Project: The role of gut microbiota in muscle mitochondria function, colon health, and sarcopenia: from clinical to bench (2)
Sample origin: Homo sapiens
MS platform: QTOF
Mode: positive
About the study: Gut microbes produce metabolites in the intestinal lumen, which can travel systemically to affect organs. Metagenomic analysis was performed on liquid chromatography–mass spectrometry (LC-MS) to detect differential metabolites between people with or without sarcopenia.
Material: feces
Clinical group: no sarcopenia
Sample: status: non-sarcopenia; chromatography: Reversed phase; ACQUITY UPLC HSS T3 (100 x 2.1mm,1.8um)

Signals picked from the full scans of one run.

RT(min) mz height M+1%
1.63 180.102 6.2e2 -
1.63 322.176 6.2e2 -
1.63 153.980 3.5e2 -
1.63 200.022 3.4e2 -
1.63 69.516 3.1e2 -
1.64 359.217 1.3e3 -
1.64 131.930 5.7e2 -
1.64 71.953 4.2e2 -
1.64 200.139 4.1e2 -
1.64 91.015 3.9e2 -
1.64 297.154 2.9e2 -
1.65 131.950 1.4e3 -
1.65 70.958 7.6e2 -
1.65 174.964 6.7e2 -
1.65 157.974 6.6e2 -
1.65 283.187 4.7e2 -
1.65 128.070 4.6e2 -
1.65 328.147 4.0e2 -
1.65 122.965 3.3e2 -
1.65 128.107 2.8e2 -
1.66 214.119 1.1e3 -
1.66 141.040 8.4e2 -
1.66 273.180 5.3e2 -
1.66 68.995 4.7e2 -
1.66 100.944 3.7e2 -
1.66 242.150 3.5e2 -
1.67 246.144 1.1e3 -
1.67 199.108 7.7e2 -
1.67 175.028 7.3e2 -
1.67 259.176 7.2e2 -
1.67 125.026 5.1e2 -
1.67 289.939 4.4e2 -
1.67 191.022 4.2e2 -
1.67 189.992 3.4e2 -
1.67 159.993 2.9e2 -
1.67 211.108 9.6e2 -
1.67 229.154 4.2e2 -
1.67 216.087 4.1e2 -
1.68 194.165 6.7e2 -
1.68 171.966 6.5e2 -
